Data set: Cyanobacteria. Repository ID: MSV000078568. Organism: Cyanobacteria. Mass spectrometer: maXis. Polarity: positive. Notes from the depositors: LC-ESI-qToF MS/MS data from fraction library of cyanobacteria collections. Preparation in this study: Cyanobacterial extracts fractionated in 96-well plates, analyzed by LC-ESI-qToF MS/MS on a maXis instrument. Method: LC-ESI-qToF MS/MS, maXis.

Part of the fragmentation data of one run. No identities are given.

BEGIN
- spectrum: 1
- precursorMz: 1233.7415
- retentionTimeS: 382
669.2562 = 1000
670.2573 = 521
667.2408 = 195
565.2477 = 141
671.2581 = 129
668.2401 = 87
548.2365 = 84
673.2667 = 83
582.2457 = 75
1231.4991 = 71
END

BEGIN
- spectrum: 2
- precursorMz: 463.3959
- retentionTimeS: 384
401.2528 = 1000
424.2109 = 962
200.0885 = 925
327.9408 = 925
201.1086 = 849
327.0974 = 774
143.0638 = 755
215.0939 = 755
337.0866 = 755
377.1854 = 755
END

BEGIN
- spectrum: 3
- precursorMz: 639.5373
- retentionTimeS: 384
167.1831 = 1000
199.0934 = 983
158.9640 = 914
518.1965 = 879
550.3253 = 810
358.9884 = 776
548.8559 = 776
289.9220 = 759
594.1691 = 759
241.1321 = 741
END

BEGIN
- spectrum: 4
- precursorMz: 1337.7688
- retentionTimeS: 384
669.2524 = 1000
670.2543 = 352
671.2532 = 127
419.2218 = 75
973.3583 = 73
1067.0820 = 64
1311.1316 = 64
589.0874 = 61
1240.4872 = 60
413.2726 = 57
END

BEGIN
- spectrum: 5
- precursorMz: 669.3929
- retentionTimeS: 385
582.2467 = 1000
567.2250 = 591
553.2441 = 529
583.2498 = 309
554.2476 = 266
568.2264 = 226
539.2310 = 131
565.2431 = 117
533.2164 = 104
667.2369 = 88
END

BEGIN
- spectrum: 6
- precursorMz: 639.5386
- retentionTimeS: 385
637.2643 = 1000
400.8976 = 548
532.1378 = 548
270.9876 = 537
500.2306 = 516
516.2282 = 516
533.2170 = 516
558.8102 = 516
569.1727 = 505
275.1568 = 474
END

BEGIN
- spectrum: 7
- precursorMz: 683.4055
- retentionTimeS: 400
582.2468 = 1000
567.2238 = 513
553.2490 = 480
568.2390 = 374
584.2577 = 254
555.2462 = 198
565.2440 = 179
511.2294 = 175
551.2479 = 175
518.1971 = 158
END

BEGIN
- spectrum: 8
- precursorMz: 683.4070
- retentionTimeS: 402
582.2480 = 1000
567.2247 = 512
583.2502 = 439
553.2422 = 347
568.2245 = 268
554.2474 = 222
533.2172 = 165
565.2400 = 139
511.2258 = 110
523.2369 = 101
END

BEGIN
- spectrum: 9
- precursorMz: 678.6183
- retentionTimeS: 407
582.2454 = 1000
567.2206 = 811
553.2469 = 362
538.2470 = 313
583.2463 = 292
554.2458 = 276
566.2343 = 263
569.3113 = 259
535.1982 = 255
533.2151 = 247
END

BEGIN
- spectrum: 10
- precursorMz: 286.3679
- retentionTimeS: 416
284.3303 = 1000
220.9312 = 594
284.2936 = 500
95.0844 = 399
251.1647 = 391
141.1662 = 377
177.9852 = 377
260.1006 = 377
173.0375 = 355
97.0816 = 348
END

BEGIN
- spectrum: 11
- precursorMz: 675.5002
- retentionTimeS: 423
349.1776 = 1000
350.1863 = 235
601.2440 = 114
562.0016 = 94
405.2097 = 92
602.8405 = 92
351.1499 = 89
236.2819 = 87
351.1852 = 79
271.0773 = 77
END

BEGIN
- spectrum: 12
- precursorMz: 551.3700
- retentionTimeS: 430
462.2408 = 1000
533.2487 = 716
524.2745 = 708
422.2391 = 531
533.2975 = 500
463.2141 = 485
349.2058 = 454
451.2466 = 439
527.0078 = 431
465.2646 = 408
END

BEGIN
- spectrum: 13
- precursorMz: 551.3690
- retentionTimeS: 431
523.2730 = 1000
505.2577 = 962
461.2383 = 784
462.2706 = 772
449.2499 = 746
524.2824 = 746
533.2491 = 734
549.2494 = 734
534.2506 = 670
548.8344 = 670
END

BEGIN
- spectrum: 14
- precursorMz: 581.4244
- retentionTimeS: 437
553.2807 = 1000
421.2362 = 579
495.2701 = 391
507.2788 = 372
554.2814 = 338
508.2722 = 308
579.3522 = 248
494.2668 = 218
476.2682 = 207
421.6703 = 199
END

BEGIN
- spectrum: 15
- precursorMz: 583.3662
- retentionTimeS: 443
568.2320 = 1000
539.2253 = 713
554.2574 = 554
540.2307 = 364
565.2448 = 345
569.2343 = 341
580.3547 = 337
495.2330 = 306
525.2014 = 240
562.1996 = 236
END

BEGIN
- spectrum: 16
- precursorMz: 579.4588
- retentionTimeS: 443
568.2290 = 1000
506.2340 = 347
232.9800 = 321
314.3272 = 321
540.2363 = 285
248.1275 = 280
524.2700 = 280
158.9708 = 264
391.7683 = 259
303.2335 = 244
END

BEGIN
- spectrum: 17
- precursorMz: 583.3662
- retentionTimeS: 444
568.2349 = 1000
580.3587 = 452
495.2419 = 291
539.2252 = 270
581.3171 = 237
565.2412 = 210
512.2396 = 198
566.2509 = 189
158.9609 = 174
177.1124 = 168
END

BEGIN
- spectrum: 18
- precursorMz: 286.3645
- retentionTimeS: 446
284.2898 = 1000
284.3273 = 899
187.1870 = 721
260.1114 = 696
125.1308 = 658
95.0835 = 620
203.9056 = 557
226.1547 = 557
284.2144 = 494
214.8949 = 481
END

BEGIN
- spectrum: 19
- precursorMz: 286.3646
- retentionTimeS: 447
284.2971 = 1000
284.3328 = 903
101.0013 = 781
129.9755 = 732
186.1539 = 683
132.9871 = 622
240.8999 = 622
133.9849 = 598
244.9345 = 598
235.2083 = 536
END

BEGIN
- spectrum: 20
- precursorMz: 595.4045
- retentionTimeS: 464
552.2661 = 1000
551.2645 = 938
523.2265 = 417
550.2504 = 417
463.2110 = 328
559.7684 = 323
489.2309 = 281
313.2701 = 276
462.2394 = 276
558.3100 = 266
END

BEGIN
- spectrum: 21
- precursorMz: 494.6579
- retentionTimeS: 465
464.7756 = 1000
476.2300 = 820
199.7843 = 803
220.9311 = 803
292.9590 = 787
123.1159 = 754
270.3073 = 754
369.3130 = 754
492.2894 = 721
472.2392 = 705
END

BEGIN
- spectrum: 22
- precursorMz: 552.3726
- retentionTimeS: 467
533.2551 = 1000
523.2712 = 831
421.2011 = 734
534.2566 = 621
407.2185 = 540
461.2196 = 524
460.2268 = 500
461.2731 = 484
544.7589 = 444
477.2566 = 436
END

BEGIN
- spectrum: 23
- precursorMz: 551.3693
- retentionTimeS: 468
533.2513 = 1000
523.2670 = 444
463.2114 = 314
461.2323 = 200
505.2685 = 200
243.1693 = 197
421.2118 = 194
412.3499 = 187
464.2089 = 187
494.2594 = 187
END

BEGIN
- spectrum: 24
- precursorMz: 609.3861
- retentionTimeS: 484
550.2573 = 1000
559.2339 = 813
591.2551 = 586
503.2419 = 567
531.2381 = 470
477.2233 = 442
515.2465 = 442
485.2317 = 391
552.2744 = 358
476.2113 = 349
END

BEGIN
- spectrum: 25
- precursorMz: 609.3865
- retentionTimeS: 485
550.2573 = 1000
531.2389 = 694
476.2172 = 626
559.2352 = 597
485.2326 = 552
591.2626 = 537
549.2501 = 479
521.2542 = 458
592.2662 = 430
532.2458 = 397
END

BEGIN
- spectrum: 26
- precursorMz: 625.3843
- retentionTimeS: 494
538.2570 = 1000
623.2570 = 739
465.2269 = 699
539.2580 = 599
503.2352 = 559
451.2092 = 474
491.2045 = 459
625.3895 = 412
466.2320 = 382
521.2574 = 382
END

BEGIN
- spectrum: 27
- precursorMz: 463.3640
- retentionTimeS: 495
236.9577 = 1000
432.6761 = 1000
261.0678 = 955
262.9906 = 911
414.8148 = 866
209.1589 = 822
262.9229 = 822
461.2734 = 756
END

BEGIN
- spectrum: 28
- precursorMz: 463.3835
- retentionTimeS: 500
394.2263 = 1000
281.9584 = 857
182.1608 = 816
461.2604 = 816
341.2206 = 776
174.0253 = 714
321.9221 = 714
399.2794 = 714
431.3110 = 714
END

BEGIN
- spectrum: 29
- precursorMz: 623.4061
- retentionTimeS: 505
550.2551 = 1000
559.2332 = 634
531.2384 = 512
551.2610 = 327
605.2770 = 315
515.2440 = 262
532.2397 = 238
533.2515 = 212
503.2462 = 203
577.2442 = 196
END

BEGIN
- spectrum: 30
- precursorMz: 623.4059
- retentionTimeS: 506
551.2619 = 1000
605.2758 = 983
531.2382 = 873
559.2340 = 851
477.2292 = 668
550.2584 = 655
560.2385 = 649
503.2477 = 606
552.2724 = 593
485.2327 = 530
END

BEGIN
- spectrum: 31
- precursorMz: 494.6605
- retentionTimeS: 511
288.9214 = 1000
491.3001 = 736
463.7767 = 536
220.9371 = 436
492.3653 = 436
428.9094 = 427
453.1429 = 418
226.9595 = 409
458.9406 = 409
264.1243 = 400
END

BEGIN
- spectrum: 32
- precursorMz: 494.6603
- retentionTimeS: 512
288.9221 = 1000
492.1838 = 688
290.9257 = 362
282.8610 = 348
362.9469 = 348
317.9678 = 319
107.9643 = 312
184.8858 = 305
295.1937 = 305
413.8502 = 305
END

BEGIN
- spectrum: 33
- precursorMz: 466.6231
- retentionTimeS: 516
464.2729 = 1000
443.2430 = 600
463.7800 = 467
271.0793 = 448
464.3125 = 409
239.0883 = 400
397.2416 = 400
333.1709 = 390
183.1473 = 381
185.8853 = 381
END

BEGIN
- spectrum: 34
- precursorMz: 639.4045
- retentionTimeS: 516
639.4055 = 1000
538.2578 = 476
522.2560 = 451
493.2608 = 422
451.2100 = 335
466.2329 = 335
637.2624 = 287
537.2417 = 280
566.2466 = 266
548.2397 = 258
END

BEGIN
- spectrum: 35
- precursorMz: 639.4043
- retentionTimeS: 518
538.2592 = 1000
566.2517 = 781
639.4073 = 642
539.2582 = 519
451.2109 = 514
565.2418 = 493
503.2383 = 441
466.2323 = 428
526.2579 = 337
549.2542 = 326
END

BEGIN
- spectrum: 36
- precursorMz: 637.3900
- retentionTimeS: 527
550.2567 = 1000
551.2620 = 487
492.2543 = 421
430.9066 = 286
552.2661 = 255
563.2179 = 252
491.2523 = 238
564.2312 = 221
362.9226 = 214
634.4554 = 207
END

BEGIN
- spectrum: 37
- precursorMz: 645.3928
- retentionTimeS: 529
537.2245 = 1000
538.2259 = 392
555.2275 = 240
582.2254 = 240
533.2544 = 209
581.2117 = 179
627.2538 = 179
556.2400 = 169
522.2020 = 163
623.2973 = 161
END

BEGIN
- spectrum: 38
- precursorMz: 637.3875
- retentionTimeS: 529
550.2555 = 1000
491.2461 = 376
551.2662 = 363
564.2417 = 291
226.9502 = 288
501.2314 = 268
493.2517 = 258
563.2219 = 235
634.4487 = 216
552.2897 = 193
END

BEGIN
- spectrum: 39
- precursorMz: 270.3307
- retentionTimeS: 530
108.8986 = 1000
133.9548 = 750
224.9113 = 687
101.0872 = 656
191.1549 = 656
199.1431 = 609
58.9218 = 578
END

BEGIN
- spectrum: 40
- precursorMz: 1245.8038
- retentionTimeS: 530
623.2865 = 1000
624.2922 = 420
625.2919 = 115
226.9523 = 71
605.2766 = 68
624.3817 = 45
END

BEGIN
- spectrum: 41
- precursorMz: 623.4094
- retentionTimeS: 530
559.2330 = 1000
550.2552 = 998
531.2383 = 990
551.2621 = 847
605.2744 = 748
515.2414 = 473
477.2259 = 392
560.2357 = 384
476.2206 = 384
532.2426 = 350
END

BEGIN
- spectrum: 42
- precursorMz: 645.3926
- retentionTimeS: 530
537.2231 = 1000
538.2256 = 706
581.2194 = 587
555.2415 = 388
500.2094 = 253
534.2593 = 231
583.2338 = 223
375.2847 = 198
582.2328 = 190
533.2479 = 165
END

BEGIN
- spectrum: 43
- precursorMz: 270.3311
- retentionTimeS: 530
223.2012 = 1000
219.0912 = 860
158.9777 = 800
132.9821 = 760
134.9997 = 740
129.9841 = 700
159.9627 = 700
END

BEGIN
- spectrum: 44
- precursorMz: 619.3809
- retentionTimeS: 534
550.2567 = 1000
559.2313 = 977
605.2746 = 862
503.2404 = 604
531.2353 = 592
486.2031 = 575
549.2512 = 563
521.2436 = 483
478.2336 = 391
476.2207 = 379
END

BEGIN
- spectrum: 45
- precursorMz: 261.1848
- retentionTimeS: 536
259.2806 = 1000
259.1075 = 441
115.9060 = 423
208.1404 = 414
218.1471 = 378
119.9486 = 342
259.1343 = 333
193.0826 = 324
259.0784 = 315
END

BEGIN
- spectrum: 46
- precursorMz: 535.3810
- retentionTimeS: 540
533.2543 = 1000
435.2534 = 796
507.2725 = 673
447.2205 = 648
508.2718 = 463
434.2455 = 361
433.2038 = 240
461.2331 = 222
448.2173 = 219
463.2923 = 194
END

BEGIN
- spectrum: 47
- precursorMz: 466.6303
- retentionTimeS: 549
242.2835 = 1000
463.9286 = 377
177.1154 = 370
464.2980 = 364
61.8979 = 351
226.9604 = 344
431.7844 = 331
328.9384 = 325
434.7207 = 312
265.9534 = 286
END

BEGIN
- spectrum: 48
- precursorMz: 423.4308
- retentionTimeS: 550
288.9237 = 1000
421.2904 = 831
271.1383 = 500
217.1909 = 472
329.1874 = 425
331.2144 = 415
357.0340 = 406
251.1297 = 396
353.2618 = 377
285.1105 = 368
END

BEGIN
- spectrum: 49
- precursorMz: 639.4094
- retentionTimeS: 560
552.2733 = 1000
639.4050 = 960
535.2681 = 740
579.2573 = 616
503.2432 = 610
507.2723 = 579
465.2267 = 556
553.2772 = 514
621.2622 = 381
508.2771 = 328
END

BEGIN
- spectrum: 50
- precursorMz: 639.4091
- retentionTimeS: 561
639.4148 = 1000
552.2697 = 694
535.2689 = 535
421.2385 = 465
465.2259 = 462
553.2704 = 425
505.2458 = 415
637.3124 = 407
508.2815 = 404
579.2614 = 393
END

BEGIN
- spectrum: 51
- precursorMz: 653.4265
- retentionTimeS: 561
565.2429 = 1000
566.2421 = 507
480.2484 = 430
650.4618 = 323
651.4327 = 281
465.2433 = 264
503.2413 = 250
226.9494 = 243
580.2531 = 240
565.1237 = 236
END

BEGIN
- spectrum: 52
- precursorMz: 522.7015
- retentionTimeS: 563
520.5806 = 1000
485.3041 = 659
486.2558 = 659
464.5352 = 604
160.1407 = 583
419.0683 = 583
270.3139 = 571
483.2226 = 571
153.0474 = 560
460.0090 = 538
END

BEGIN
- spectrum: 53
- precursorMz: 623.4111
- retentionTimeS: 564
550.2549 = 1000
477.2234 = 497
551.2602 = 424
605.2866 = 332
621.4099 = 263
604.4413 = 244
135.0038 = 239
134.0575 = 229
364.2450 = 224
407.2188 = 219
END

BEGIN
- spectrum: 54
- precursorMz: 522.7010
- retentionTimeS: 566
184.8855 = 1000
385.2450 = 795
320.8593 = 782
520.8181 = 769
410.1426 = 757
487.7790 = 757
106.9485 = 692
394.8979 = 654
254.1445 = 641
225.1125 = 590
END

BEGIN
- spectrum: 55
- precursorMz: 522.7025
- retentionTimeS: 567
388.8553 = 1000
479.2689 = 931
438.0304 = 863
391.1698 = 822
222.1487 = 767
415.7179 = 767
519.3467 = 753
218.0397 = 739
316.1786 = 739
198.0869 = 699
END

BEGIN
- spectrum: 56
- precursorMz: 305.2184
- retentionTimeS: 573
263.1542 = 1000
303.1135 = 873
END

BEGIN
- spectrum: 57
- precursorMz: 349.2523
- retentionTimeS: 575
246.2042 = 1000
237.9357 = 980
220.0480 = 902
347.1479 = 882
321.8683 = 843
255.0649 = 725
303.7468 = 725
155.1044 = 706
347.2561 = 706
314.3521 = 686
END

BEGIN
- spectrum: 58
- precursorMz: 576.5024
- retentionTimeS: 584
288.9198 = 1000
573.9397 = 934
307.9218 = 853
512.4537 = 836
399.2064 = 819
487.8303 = 771
574.3517 = 771
188.0992 = 754
294.9336 = 754
451.7612 = 754
END

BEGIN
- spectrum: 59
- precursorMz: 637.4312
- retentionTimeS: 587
226.9501 = 1000
545.2501 = 883
362.9258 = 661
546.2572 = 419
158.9640 = 327
573.2534 = 327
430.9120 = 319
574.2529 = 298
564.2651 = 290
500.2077 = 282
END

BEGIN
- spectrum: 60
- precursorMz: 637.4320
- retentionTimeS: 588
545.2573 = 1000
226.9538 = 768
362.9267 = 631
546.2584 = 497
430.9166 = 477
619.2872 = 464
535.2776 = 392
573.2601 = 356
547.2632 = 350
574.2427 = 337
END
